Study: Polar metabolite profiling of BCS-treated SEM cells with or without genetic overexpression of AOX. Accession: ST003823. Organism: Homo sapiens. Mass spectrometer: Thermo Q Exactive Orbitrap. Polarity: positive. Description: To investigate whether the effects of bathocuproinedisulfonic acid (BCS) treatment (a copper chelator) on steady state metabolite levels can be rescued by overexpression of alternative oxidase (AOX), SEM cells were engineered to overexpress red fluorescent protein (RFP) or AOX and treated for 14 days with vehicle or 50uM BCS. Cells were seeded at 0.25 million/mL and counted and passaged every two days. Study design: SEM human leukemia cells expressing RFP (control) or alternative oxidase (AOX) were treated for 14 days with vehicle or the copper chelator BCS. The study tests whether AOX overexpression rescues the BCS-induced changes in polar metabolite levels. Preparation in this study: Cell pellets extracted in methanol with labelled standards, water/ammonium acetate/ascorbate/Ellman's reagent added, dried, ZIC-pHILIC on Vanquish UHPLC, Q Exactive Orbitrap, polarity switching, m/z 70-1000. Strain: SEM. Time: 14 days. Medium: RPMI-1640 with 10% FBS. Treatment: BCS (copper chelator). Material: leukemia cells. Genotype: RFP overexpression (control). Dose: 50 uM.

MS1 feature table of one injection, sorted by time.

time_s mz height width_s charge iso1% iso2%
676 222.108 1.6e5 17 - - -
676 803.985 5.8e4 11 - - -
676 157.060 5.2e4 9 - - -
676 411.971 5.1e4 12 - - -
676 227.183 4.5e4 196 - - -
676 386.045 3.6e4 9 - - -
676 377.164 3.5e4 61 - - -
676 177.112 3.5e4 254 - - -
676 179.128 3.5e4 284 - - -
676 178.107 3.4e4 173 - - -
677 706.008 5.4e5 11 1 30 22
677 88.039 4.8e5 11 - - -
677 353.092 4.4e5 11 1 9 -
677 364.063 3.4e5 11 - - -
677 303.046 3.2e5 18 1 11 -
677 116.034 2.8e5 11 - - -
677 74.023 1.7e5 11 - - -
677 395.997 1.2e5 12 - - -
677 199.022 8.8e4 8 - - -
677 727.991 8.0e4 14 - - -
677 152.056 7.8e4 12 - - -
677 178.048 7.0e4 11 - - -
677 721.987 6.7e4 11 - - -
677 240.058 6.2e4 9 - - -
677 882.050 5.9e4 6 - - -
677 538.083 3.8e4 9 - - -
679 156.026 3.9e5 11 - - -
679 131.045 1.5e5 12 - - -
679 375.061 1.2e5 9 - - -
679 343.038 9.0e4 12 - - -
679 397.055 8.7e4 9 - - -
679 134.039 7.0e4 11 - - -
679 255.027 6.7e4 9 - - -
679 177.042 6.7e4 6 - - -
679 200.029 6.2e4 11 - - -
679 321.056 5.5e4 8 - - -
679 551.106 5.1e4 6 - - -
679 589.950 4.7e4 18 - - -
679 134.049 4.2e4 8 - - -
679 182.006 3.6e4 8 - - -
